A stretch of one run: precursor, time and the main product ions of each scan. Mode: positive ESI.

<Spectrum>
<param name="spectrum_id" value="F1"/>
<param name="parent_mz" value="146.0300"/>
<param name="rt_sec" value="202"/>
<x>77.041 90.046 90.056 91.055 101.039 102.038 104.075 105.073 106.058 118.068 119.072 128.050 129.042 129.051 130.061 130.072 131.082 132.071</x>
<RelativeIntensity>9 4 8 35 20 2 3 2 2 8 2 100 2 6 3 6 6 2</RelativeIntensity>
</Spectrum>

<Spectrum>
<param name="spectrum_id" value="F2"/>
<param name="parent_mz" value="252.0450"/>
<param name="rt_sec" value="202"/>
<x>77.045 94.976 96.997 97.999 107.008 107.087 110.975 111.085 115.053 120.080 121.077 124.035 125.127 127.101 128.055 134.064 135.062 135.092 136.024 138.068 165.017 172.109 180.090 192.051 206.057 207.115 213.007 234.182</x>
<RelativeIntensity>24 11 23 9 22 11 60 11 9 11 12 8 15 9 8 9 11 9 9 9 9 9 9 11 12 11 100 11</RelativeIntensity>
</Spectrum>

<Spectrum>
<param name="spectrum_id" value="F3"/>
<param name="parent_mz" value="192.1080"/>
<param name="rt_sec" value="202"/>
<x>69.004 82.066 83.085 93.036 98.998 102.036 105.072 107.064 110.060 111.055 117.039 121.026 121.033 122.039 128.042 128.049 128.054 131.049 132.051 133.023 133.094 146.028 147.097 148.081 149.024 151.045 159.042 174.061</x>
<RelativeIntensity>6 14 10 25 5 7 11 6 95 31 6 22 47 9 5 9 10 6 6 10 6 6 9 5 100 7 7 5</RelativeIntensity>
</Spectrum>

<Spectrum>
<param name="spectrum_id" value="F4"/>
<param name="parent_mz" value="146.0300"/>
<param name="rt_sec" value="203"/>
<x>65.038 78.035 90.046 91.053 91.058 101.038 101.046 102.030 102.042 102.051 103.059 104.044 105.954 117.059 118.065 118.072 119.086 128.050 129.049 129.060 129.069 130.069 131.059 131.070 131.077 132.075</x>
<RelativeIntensity>3 5 6 32 15 29 19 3 9 4 3 3 4 5 3 12 3 100 5 3 3 3 3 2 3 4</RelativeIntensity>
</Spectrum>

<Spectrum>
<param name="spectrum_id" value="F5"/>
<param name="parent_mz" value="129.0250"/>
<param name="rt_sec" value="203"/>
<x>77.040 78.998 84.084 94.069 101.041 102.044 103.055 112.098 115.054 126.045 127.061</x>
<RelativeIntensity>32 10 6 13 10 5 100 7 5 5 19</RelativeIntensity>
</Spectrum>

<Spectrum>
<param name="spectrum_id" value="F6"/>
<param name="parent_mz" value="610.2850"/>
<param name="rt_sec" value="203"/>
<x>112.121 141.050 161.105 181.075 222.146 222.159 223.158 240.158 240.194 276.173 331.136 359.108 364.094 398.234 416.228 416.251 417.230 426.210 573.239 591.723 592.192 592.242 592.297 593.225 593.243 593.293 593.319 594.277</x>
<RelativeIntensity>11 5 5 4 40 5 18 5 4 4 3 3 3 6 36 6 6 4 5 6 4 5 100 5 6 15 14 5</RelativeIntensity>
</Spectrum>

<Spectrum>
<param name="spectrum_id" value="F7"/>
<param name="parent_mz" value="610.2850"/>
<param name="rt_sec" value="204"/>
<x>70.071 108.065 111.043 140.073 142.120 147.052 178.130 179.119 211.152 222.151 223.149 228.163 240.161 264.120 305.152 314.170 324.196 357.167 416.229 416.258 417.221 418.148 422.161 511.043 574.184 592.301 593.298 593.333</x>
<RelativeIntensity>4 4 5 5 3 5 5 4 6 54 6 4 14 4 4 3 4 4 22 5 10 5 5 5 4 100 27 4</RelativeIntensity>
</Spectrum>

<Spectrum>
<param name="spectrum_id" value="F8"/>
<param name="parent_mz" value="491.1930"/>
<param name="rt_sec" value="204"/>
<x>87.108 100.093 107.055 115.096 157.106 201.097 213.012 230.027 250.069 258.128 258.142 276.159 276.169 277.161 277.172 279.108 279.137 279.178 309.144 309.193 322.159 325.239 334.132 342.173 369.176 387.189 455.113 474.243</x>
<RelativeIntensity>17 17 22 14 51 16 16 16 22 13 13 100 24 52 69 14 16 14 19 18 14 17 25 17 27 24 15 13</RelativeIntensity>
</Spectrum>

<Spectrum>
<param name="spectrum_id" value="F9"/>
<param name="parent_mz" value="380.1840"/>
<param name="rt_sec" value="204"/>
<x>84.084 121.067 132.084 212.759 213.005 229.040 238.158 265.106 266.184 266.205 267.192 281.150 335.209 353.235</x>
<RelativeIntensity>2 2 2 3 2 2 4 2 100 4 11 2 6 3</RelativeIntensity>
</Spectrum>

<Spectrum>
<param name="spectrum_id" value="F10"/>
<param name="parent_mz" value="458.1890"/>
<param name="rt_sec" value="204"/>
<x>86.096 104.102 104.107 126.079 134.068 172.067 181.132 183.006 183.124 184.074 185.074 185.173 213.011 240.168 255.999 274.071 280.133 293.167 369.247 376.217 377.100 377.151 396.205 399.131 435.234 440.217 441.166 441.201</x>
<RelativeIntensity>5 19 40 15 5 8 5 6 7 100 9 5 5 5 5 10 5 7 6 7 9 8 6 6 5 6 10 8</RelativeIntensity>
</Spectrum>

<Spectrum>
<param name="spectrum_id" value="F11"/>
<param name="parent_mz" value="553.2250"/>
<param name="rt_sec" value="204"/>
<x>127.092 162.051 186.010 209.054 213.004 213.119 214.006 214.112 219.083 219.953 226.079 245.992 303.036 319.090 353.193 366.168 407.186 415.651 462.186 466.224 501.792 506.317 509.095 510.154 511.735 528.125 535.168 535.202</x>
<RelativeIntensity>52 54 53 43 53 51 45 42 42 40 49 42 40 65 60 49 40 65 99 40 100 41 53 40 46 59 43 60</RelativeIntensity>
</Spectrum>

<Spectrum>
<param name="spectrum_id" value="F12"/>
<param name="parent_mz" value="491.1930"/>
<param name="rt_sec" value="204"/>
<x>131.089 155.051 157.107 166.057 186.042 197.036 213.016 213.161 239.109 275.151 276.150 276.168 277.162 277.176 279.139 291.176 310.144 317.108 318.050 331.188 342.706 343.079 369.178 385.039 473.249 474.199 475.215 491.197</x>
<RelativeIntensity>21 17 68 19 17 28 18 19 19 26 52 100 97 97 23 22 24 20 23 19 46 27 68 22 18 31 21 61</RelativeIntensity>
</Spectrum>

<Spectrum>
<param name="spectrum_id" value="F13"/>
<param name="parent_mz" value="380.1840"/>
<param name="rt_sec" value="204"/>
<x>80.055 98.067 98.095 128.071 149.982 164.106 175.130 193.120 209.078 219.052 221.123 223.144 248.046 260.131 266.184 266.196 267.114 267.187 289.112 293.082 303.124 307.086 362.199 364.975</x>
<RelativeIntensity>4 3 3 2 4 2 2 3 3 2 2 2 3 3 100 23 2 11 3 3 2 4 5 2</RelativeIntensity>
</Spectrum>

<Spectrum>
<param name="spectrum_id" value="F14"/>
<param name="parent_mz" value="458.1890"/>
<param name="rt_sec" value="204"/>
<x>86.100 104.107 112.045 123.051 128.042 184.076 184.088 185.070 185.089 195.085 199.189 227.181 231.118 233.093 260.100 294.120 310.130 315.179 340.232 342.164 344.327 366.181 376.200 387.056 397.695 414.305 440.205 440.220</x>
<RelativeIntensity>19 21 8 11 17 100 14 8 8 13 13 9 8 9 8 13 13 9 10 14 10 8 10 14 14 10 9 15</RelativeIntensity>
</Spectrum>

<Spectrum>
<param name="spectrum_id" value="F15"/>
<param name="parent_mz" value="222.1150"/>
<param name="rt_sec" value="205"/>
<x>57.036 65.041 68.051 77.038 77.043 79.060 80.052 82.054 91.052 94.063 111.046 112.080 121.024 121.031 121.040 122.061 123.047 123.058 134.099 140.072 141.077 149.020 149.027 166.072 176.145 179.093 179.102 204.142</x>
<RelativeIntensity>3 7 3 3 4 6 11 3 2 11 3 3 5 10 3 13 9 4 3 100 8 9 16 4 2 2 4 3</RelativeIntensity>
</Spectrum>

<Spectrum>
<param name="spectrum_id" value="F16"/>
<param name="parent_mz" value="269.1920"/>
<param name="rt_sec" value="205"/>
<x>83.057 83.089 95.087 98.066 107.083 107.089 108.089 109.070 109.101 109.107 110.108 111.082 112.113 124.114 125.096 135.079 140.110 152.102 152.109 153.089 153.095 153.103 170.120 171.120 184.117 187.141 187.158 188.070</x>
<RelativeIntensity>8 14 7 10 13 13 10 12 100 43 13 13 9 10 20 8 9 12 39 24 28 21 74 7 7 16 7 7</RelativeIntensity>
</Spectrum>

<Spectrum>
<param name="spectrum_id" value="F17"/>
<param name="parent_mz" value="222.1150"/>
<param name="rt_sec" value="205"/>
<x>65.040 68.050 80.051 81.068 83.089 94.064 96.044 97.056 107.060 110.063 111.046 112.074 121.029 121.036 121.067 122.062 122.090 123.044 123.053 123.062 140.071 140.079 141.072 148.114 149.027 177.140 190.099 206.096</x>
<RelativeIntensity>3 3 25 3 7 4 4 3 3 5 6 4 6 7 4 21 3 4 8 4 100 29 10 3 8 3 4 3</RelativeIntensity>
</Spectrum>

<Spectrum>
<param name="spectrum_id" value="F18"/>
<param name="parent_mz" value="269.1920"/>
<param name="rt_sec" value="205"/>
<x>67.056 91.052 96.044 109.099 109.106 112.110 124.072 125.096 125.103 134.104 135.080 144.089 152.108 153.092 153.115 154.093 166.159 169.120 170.116 170.136 187.145 188.073 188.136 196.085 210.985 240.132 251.092 254.099</x>
<RelativeIntensity>13 16 11 82 91 11 12 23 16 15 18 11 67 46 12 19 12 11 100 14 32 30 13 13 13 15 15 13</RelativeIntensity>
</Spectrum>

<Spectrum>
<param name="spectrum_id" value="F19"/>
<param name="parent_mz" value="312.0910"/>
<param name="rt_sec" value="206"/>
<x>79.052 83.092 112.089 112.115 114.106 121.066 125.029 128.954 145.081 149.019 149.027 165.092 165.115 166.116 182.114 186.000 192.066 193.105 213.010 213.143 220.099 222.094 230.126 242.113 254.181 267.070 284.070 295.063</x>
<RelativeIntensity>5 6 5 7 6 100 4 5 6 9 9 21 6 9 5 5 80 4 5 7 5 5 5 5 8 4 8 7</RelativeIntensity>
</Spectrum>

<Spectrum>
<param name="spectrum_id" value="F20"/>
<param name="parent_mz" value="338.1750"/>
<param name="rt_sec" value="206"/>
<x>110.984 121.028 132.068 133.071 149.028 160.061 160.069 160.078 173.100 179.151 179.164 183.164 190.127 205.178 207.152 210.080 213.108 221.088 230.133 254.103 256.123 257.122 267.147 280.202 310.076 321.162 321.187 322.030</x>
<RelativeIntensity>7 9 100 7 32 82 30 14 7 36 22 8 8 8 17 9 10 8 8 10 7 7 9 7 7 9 7 7</RelativeIntensity>
</Spectrum>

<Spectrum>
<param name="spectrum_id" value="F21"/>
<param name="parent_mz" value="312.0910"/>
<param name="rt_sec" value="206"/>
<x>77.040 91.056 94.071 103.056 105.074 107.086 110.064 112.110 112.116 121.030 121.066 122.068 133.989 140.070 149.023 149.095 163.049 190.061 192.066 193.068 195.121 214.083 224.170 267.065 270.062 284.067 295.059 295.210</x>
<RelativeIntensity>4 9 6 12 6 7 4 6 18 8 55 5 5 5 10 4 5 4 100 16 7 4 4 14 6 10 7 5</RelativeIntensity>
</Spectrum>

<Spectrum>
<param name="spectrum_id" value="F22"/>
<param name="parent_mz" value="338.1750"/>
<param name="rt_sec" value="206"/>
<x>98.099 113.113 114.059 121.070 129.078 132.066 133.034 137.056 149.024 160.061 164.114 177.059 179.152 179.166 180.166 181.102 189.139 206.087 207.039 220.097 222.116 223.156 256.124 256.135 277.109 280.198 280.224 292.132</x>
<RelativeIntensity>8 7 22 13 9 84 9 7 25 100 8 9 38 37 10 13 12 8 8 7 12 7 19 22 8 9 14 8</RelativeIntensity>
</Spectrum>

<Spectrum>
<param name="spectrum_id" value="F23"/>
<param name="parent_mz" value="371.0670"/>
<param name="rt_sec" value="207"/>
<x>100.118 112.111 114.094 126.050 131.120 132.103 138.058 157.054 194.086 196.065 197.044 198.119 206.117 223.027 227.175 228.160 237.122 241.061 255.087 255.102 257.148 268.130 268.195 286.146 308.150 313.068 354.179 354.192</x>
<RelativeIntensity>21 14 100 8 10 8 15 12 8 9 8 9 13 8 38 8 14 14 31 12 11 18 13 15 11 16 8 8</RelativeIntensity>
</Spectrum>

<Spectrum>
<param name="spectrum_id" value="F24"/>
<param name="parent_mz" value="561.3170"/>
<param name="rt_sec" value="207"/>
<x>114.065 123.057 127.075 137.061 177.105 189.142 196.134 208.096 244.169 247.124 248.757 251.071 255.146 298.109 310.146 320.074 334.091 360.182 375.165 385.060 389.714 398.167 400.111 490.172 500.149 544.122 544.177 545.344</x>
<RelativeIntensity>37 63 56 33 39 44 54 54 48 39 100 67 43 38 70 72 45 33 35 44 55 51 34 40 42 48 42 37</RelativeIntensity>
</Spectrum>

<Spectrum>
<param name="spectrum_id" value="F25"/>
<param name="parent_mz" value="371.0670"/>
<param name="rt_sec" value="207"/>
<x>83.084 114.093 126.059 133.071 136.066 139.077 149.031 157.076 172.090 197.040 203.130 207.064 224.126 227.174 227.183 228.161 255.086 255.096 256.093 264.144 281.096 285.070 289.038 289.200 313.054 326.086 353.240 354.202</x>
<RelativeIntensity>6 100 10 7 6 9 18 15 7 6 6 13 11 20 22 13 10 13 8 7 9 13 8 11 6 9 8 15</RelativeIntensity>
</Spectrum>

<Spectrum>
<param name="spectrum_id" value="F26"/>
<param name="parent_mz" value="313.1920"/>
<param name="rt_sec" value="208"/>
<x>86.100 91.055 107.014 107.091 111.048 112.084 112.091 112.112 113.072 147.044 149.019 149.094 150.112 165.091 166.129 216.062 228.110 232.069 232.111 236.171 267.067 267.079 283.063 284.068 285.073 295.061 295.183 296.077</x>
<RelativeIntensity>15 22 19 15 15 14 16 21 17 15 35 23 14 13 13 13 16 17 19 16 54 22 26 100 27 31 14 19</RelativeIntensity>
</Spectrum>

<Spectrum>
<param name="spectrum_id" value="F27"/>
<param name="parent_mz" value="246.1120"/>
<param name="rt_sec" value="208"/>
<x>85.027 85.033 86.100 105.033 111.082 113.023 113.031 116.063 118.073 124.095 130.029 130.065 134.078 146.064 146.081 147.061 148.098 150.972 153.074 164.071 164.083 164.105 165.069 171.059 171.068 183.037 217.100 228.137</x>
<RelativeIntensity>36 33 5 9 6 100 49 6 12 5 5 12 9 38 8 9 5 5 9 31 8 7 10 12 5 6 14 8</RelativeIntensity>
</Spectrum>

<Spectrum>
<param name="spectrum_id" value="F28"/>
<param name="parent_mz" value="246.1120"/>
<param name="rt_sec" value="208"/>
<x>85.026 85.032 91.055 95.083 99.005 113.024 113.033 118.064 119.050 119.061 119.068 122.076 128.061 130.032 146.062 146.071 146.075 150.971 152.071 158.059 164.074 165.069 165.076 167.083 167.090 187.036 188.138 228.072</x>
<RelativeIntensity>11 20 4 2 3 100 13 8 3 3 4 3 3 5 13 7 3 3 4 2 9 4 4 6 3 3 3 3</RelativeIntensity>
</Spectrum>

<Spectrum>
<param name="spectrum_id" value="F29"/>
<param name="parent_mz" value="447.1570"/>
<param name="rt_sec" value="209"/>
<x>108.055 121.058 127.074 133.106 142.129 164.107 173.024 179.031 209.153 215.008 215.056 225.025 240.139 273.090 274.134 275.105 290.133 292.175 313.110 329.129 343.100 371.113 389.187 390.176 404.115 406.168 408.111 429.254</x>
<RelativeIntensity>30 38 45 34 39 32 41 38 30 46 41 42 30 28 32 30 30 36 28 35 73 32 100 33 34 32 37 32</RelativeIntensity>
</Spectrum>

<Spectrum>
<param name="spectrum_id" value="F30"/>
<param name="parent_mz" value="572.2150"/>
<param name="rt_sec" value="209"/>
<x>84.050 97.026 127.043 149.023 178.125 215.091 226.147 244.155 244.173 245.165 256.144 256.205 262.161 262.182 301.149 311.208 327.128 374.169 392.174 392.195 404.163 456.236 519.231 536.193 536.225 554.226 555.232 555.285</x>
<RelativeIntensity>6 7 7 13 15 7 9 81 13 15 5 12 13 10 6 7 5 5 24 5 7 10 7 6 6 100 50 6</RelativeIntensity>
</Spectrum>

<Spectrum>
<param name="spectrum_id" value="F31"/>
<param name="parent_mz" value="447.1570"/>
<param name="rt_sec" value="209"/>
<x>86.097 112.112 121.073 133.034 157.051 188.111 191.064 210.057 215.059 223.056 273.095 282.172 305.057 322.190 331.144 343.104 347.124 389.121 389.177 394.262 405.104 406.184 412.236 429.215 430.133 430.205 433.248 447.152</x>
<RelativeIntensity>8 9 18 8 8 9 18 9 14 18 12 10 11 9 7 21 9 21 45 9 8 23 13 10 9 19 8 100</RelativeIntensity>
</Spectrum>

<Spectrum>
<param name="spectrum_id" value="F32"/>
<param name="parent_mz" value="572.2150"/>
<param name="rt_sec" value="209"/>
<x>127.044 149.027 155.078 226.144 226.153 228.154 243.134 244.156 280.176 287.213 294.067 296.119 328.128 344.157 346.425 348.074 365.057 374.164 392.171 493.249 497.238 513.741 527.246 528.157 554.184 554.231 555.236 555.334</x>
<RelativeIntensity>8 18 5 13 12 6 13 100 5 6 7 8 6 8 5 6 6 7 28 6 5 8 11 9 7 76 32 5</RelativeIntensity>
</Spectrum>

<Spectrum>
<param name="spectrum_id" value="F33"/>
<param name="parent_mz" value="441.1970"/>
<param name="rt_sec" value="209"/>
<x>72.083 103.045 111.093 126.057 164.108 184.994 203.116 210.065 210.180 215.053 226.017 230.121 230.138 235.074 244.107 245.099 279.191 288.121 352.190 354.692 357.185 358.186 362.191 364.658 387.197 405.202 424.185 441.193</x>
<RelativeIntensity>14 19 15 18 49 13 13 25 14 12 12 18 46 17 28 11 15 14 13 11 100 20 15 25 30 21 13 21</RelativeIntensity>
</Spectrum>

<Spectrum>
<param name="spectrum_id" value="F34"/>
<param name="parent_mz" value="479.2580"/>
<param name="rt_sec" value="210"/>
<x>156.073 182.113 207.123 211.067 219.107 229.060 235.102 235.128 258.116 273.098 289.079 321.048 336.147 345.159 352.076 367.141 379.159 380.183 390.218 396.096 403.168 408.065 419.125 434.204 436.220 462.174 462.238 462.261</x>
<RelativeIntensity>34 42 29 47 100 35 42 32 27 33 27 29 28 28 39 27 27 42 27 43 74 33 38 28 53 46 34 29</RelativeIntensity>
</Spectrum>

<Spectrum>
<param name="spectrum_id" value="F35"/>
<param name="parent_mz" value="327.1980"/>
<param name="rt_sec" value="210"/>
<x>93.080 102.055 108.084 109.101 110.079 110.106 112.079 112.105 112.113 112.121 125.093 144.071 152.111 153.089 164.111 170.118 170.129 219.046 239.107 239.121 245.151 246.075 253.080 263.165 264.177 281.171 282.146 309.137</x>
<RelativeIntensity>12 17 14 59 13 16 17 13 16 17 13 17 21 16 16 100 31 12 21 12 30 18 14 33 12 15 13 13</RelativeIntensity>
</Spectrum>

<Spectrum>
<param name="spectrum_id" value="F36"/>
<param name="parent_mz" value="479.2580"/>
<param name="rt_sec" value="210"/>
<x>136.068 140.991 154.094 156.070 168.075 182.125 185.167 214.156 231.051 247.100 272.177 272.193 315.137 322.200 323.086 329.126 332.031 351.022 358.044 360.131 376.462 389.153 412.140 416.055 422.253 434.154 440.763 462.191</x>
<RelativeIntensity>67 65 54 45 64 73 57 67 54 54 41 45 46 70 62 47 41 45 86 51 62 42 59 40 100 70 40 43</RelativeIntensity>
</Spectrum>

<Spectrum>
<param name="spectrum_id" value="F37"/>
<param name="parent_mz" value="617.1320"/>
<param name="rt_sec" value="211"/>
<x>365.076 419.078 437.088 455.096 456.100 527.124 599.138</x>
<RelativeIntensity>3 3 27 100 14 3 4</RelativeIntensity>
</Spectrum>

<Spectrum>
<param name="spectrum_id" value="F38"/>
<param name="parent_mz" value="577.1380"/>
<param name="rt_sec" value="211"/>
<x>180.101 264.103 283.060 284.059 284.074 295.066 313.207 318.178 323.096 337.071 338.073 349.071 349.089 351.095 361.069 367.083 368.092 379.084 380.086 397.094 398.100 415.103 416.107 419.153 425.152 499.122 529.140 542.238</x>
<RelativeIntensity>2 4 77 6 3 4 2 3 6 65 17 10 4 5 5 100 23 59 12 52 14 80 12 4 3 2 2 3</RelativeIntensity>
</Spectrum>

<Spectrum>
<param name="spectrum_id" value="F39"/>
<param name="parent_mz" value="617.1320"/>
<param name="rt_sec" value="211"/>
<x>335.056 365.074 437.086 438.084 455.097 456.100 527.128 599.138</x>
<RelativeIntensity>3 4 29 3 100 13 2 5</RelativeIntensity>
</Spectrum>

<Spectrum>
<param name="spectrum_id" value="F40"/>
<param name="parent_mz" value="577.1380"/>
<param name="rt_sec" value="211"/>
<x>225.104 246.093 262.137 277.136 283.062 297.080 311.059 313.082 323.092 337.076 338.079 349.076 361.071 367.084 368.077 368.092 370.187 379.077 379.089 380.079 397.096 398.100 415.102 415.121 416.105 517.180 559.253 560.257</x>
<RelativeIntensity>5 4 6 4 80 4 4 5 4 57 16 7 16 100 17 21 6 33 36 10 63 7 60 27 12 6 4 5</RelativeIntensity>
</Spectrum>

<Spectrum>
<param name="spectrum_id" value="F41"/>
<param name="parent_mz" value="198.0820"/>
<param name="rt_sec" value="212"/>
<x>67.055 72.988 77.040 79.051 79.058 91.054 91.060 92.064 93.070 94.077 96.083 107.085 107.094 110.098 110.979 115.053 116.980 117.067 117.073 118.079 120.962 121.077 134.099 135.081 142.077 152.105 163.072 180.105</x>
<RelativeIntensity>9 10 13 9 25 36 52 9 100 10 11 18 15 9 17 17 12 14 22 10 10 9 24 75 12 9 16 16</RelativeIntensity>
</Spectrum>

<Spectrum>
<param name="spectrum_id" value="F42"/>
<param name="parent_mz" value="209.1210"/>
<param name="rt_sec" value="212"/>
<x>84.959 84.964 85.053 85.058 91.058 98.008 98.097 99.069 107.079 109.074 110.063 113.049 113.987 127.072 127.081 128.034 129.069 130.069 133.026 136.016 146.032 149.045 150.131 154.066 167.051 182.032 191.124 194.024</x>
<RelativeIntensity>11 12 21 21 10 8 5 5 8 11 13 5 7 100 72 9 6 12 7 11 6 9 9 7 11 5 8 7</RelativeIntensity>
</Spectrum>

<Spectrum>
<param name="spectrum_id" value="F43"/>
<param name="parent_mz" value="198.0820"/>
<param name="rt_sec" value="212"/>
<x>77.046 79.054 79.059 81.068 81.073 89.042 91.051 91.058 92.064 93.070 94.076 98.097 107.048 107.089 110.097 116.054 116.985 117.069 121.065 129.078 134.092 135.081 141.111 145.072 152.105 163.076 170.060 171.110</x>
<RelativeIntensity>10 13 17 12 20 7 19 48 7 100 9 7 11 13 20 7 7 28 12 10 7 67 10 7 25 20 9 8</RelativeIntensity>
</Spectrum>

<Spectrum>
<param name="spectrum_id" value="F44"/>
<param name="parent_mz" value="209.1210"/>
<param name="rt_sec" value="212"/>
<x>78.046 80.015 83.084 84.956 84.960 84.965 85.049 85.057 86.047 93.069 100.993 105.067 109.074 111.053 117.072 120.058 121.067 125.991 126.949 127.070 127.081 137.020 149.103 162.093 164.978 168.079 176.018 176.130</x>
<RelativeIntensity>6 6 11 7 14 8 13 10 7 10 7 12 10 9 6 6 6 11 6 100 23 8 6 7 6 11 6 7</RelativeIntensity>
</Spectrum>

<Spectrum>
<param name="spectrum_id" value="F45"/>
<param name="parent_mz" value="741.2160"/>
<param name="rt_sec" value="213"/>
<x>313.073 337.064 337.075 367.082 368.087 379.076 379.092 397.073 397.090 397.107 398.095 415.107 416.108 433.115 434.118 475.123 475.145 476.132 529.134 541.133 577.159 578.159 579.175 595.172 687.192 723.203 723.230 724.224</x>
<RelativeIntensity>26 7 8 28 6 11 17 4 14 7 8 100 24 48 3 6 3 6 10 3 31 3 8 10 3 3 3 5</RelativeIntensity>
</Spectrum>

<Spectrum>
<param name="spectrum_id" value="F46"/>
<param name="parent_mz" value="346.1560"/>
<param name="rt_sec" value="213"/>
<x>83.090 108.045 108.062 108.081 110.033 112.117 115.009 116.113 126.056 127.034 139.049 141.126 151.080 173.056 173.123 174.061 190.130 219.128 231.084 264.090 264.134 268.158 270.102 286.168 310.179 311.253 316.183 328.180</x>
<RelativeIntensity>17 100 16 58 14 21 19 21 58 16 15 17 18 18 15 18 49 27 71 21 15 30 23 18 28 22 18 58</RelativeIntensity>
</Spectrum>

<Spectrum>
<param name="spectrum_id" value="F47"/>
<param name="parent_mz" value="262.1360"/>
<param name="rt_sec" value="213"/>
<x>79.053 80.055 83.086 91.059 96.048 96.974 100.116 107.070 121.080 126.978 134.095 135.003 137.075 162.088 163.050 163.085 164.068 171.090 175.085 180.070 180.082 180.099 180.113 185.140 212.108 221.088 235.093 244.130</x>
<RelativeIntensity>14 15 16 16 18 13 16 21 18 15 26 15 17 33 17 17 14 14 16 43 13 20 100 18 16 17 14 21</RelativeIntensity>
</Spectrum>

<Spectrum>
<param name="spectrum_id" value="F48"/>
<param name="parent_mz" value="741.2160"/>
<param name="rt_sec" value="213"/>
<x>283.066 313.073 314.068 337.071 338.073 338.095 367.084 379.083 380.082 397.096 398.091 415.104 416.108 433.111 434.108 434.124 475.124 529.130 559.144 560.152 577.161 578.171 578.188 579.167 595.163 705.206 723.223 724.212</x>
<RelativeIntensity>4 23 3 24 4 3 41 22 3 36 5 100 12 40 4 5 18 9 4 3 26 13 4 3 7 4 5 3</RelativeIntensity>
</Spectrum>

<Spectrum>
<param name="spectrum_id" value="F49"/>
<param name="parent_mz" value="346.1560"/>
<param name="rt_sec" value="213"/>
<x>77.043 98.059 108.045 108.082 112.115 118.079 126.053 126.061 130.054 144.063 145.063 150.069 170.154 174.093 186.092 190.121 197.164 208.139 217.058 229.202 229.216 247.075 265.081 268.148 319.215 328.172 328.184 329.177</x>
<RelativeIntensity>38 24 100 63 33 25 56 34 39 23 23 41 24 23 24 37 31 58 23 36 26 40 23 26 23 40 59 40</RelativeIntensity>
</Spectrum>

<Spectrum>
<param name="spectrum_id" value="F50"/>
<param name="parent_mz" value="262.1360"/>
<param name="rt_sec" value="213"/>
<x>83.049 92.050 117.057 122.065 134.096 136.112 144.044 147.040 152.073 162.087 162.096 163.062 163.083 164.075 168.144 171.080 180.064 180.103 180.115 181.099 181.111 191.158 200.115 221.089 221.956 231.082 244.159 244.170</x>
<RelativeIntensity>11 10 9 16 27 9 8 8 11 8 14 10 10 22 14 10 26 100 26 17 13 12 11 9 12 11 14 11</RelativeIntensity>
</Spectrum>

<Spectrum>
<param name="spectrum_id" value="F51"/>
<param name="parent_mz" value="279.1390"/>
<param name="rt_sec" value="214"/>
<x>86.097 120.084 173.052 201.047 202.053 244.173</x>
<RelativeIntensity>8 4 2 100 14 2</RelativeIntensity>
</Spectrum>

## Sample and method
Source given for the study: cover crops
Preparation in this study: Root exudates analyzed by UPLC coupled to Xevo G2-XS Q-TOF mass spectrometer in fast DDA mode.
Material: root exudate
Title: CoverCrop RootExudates LCMS/MS DDA
Keywords: cover crops
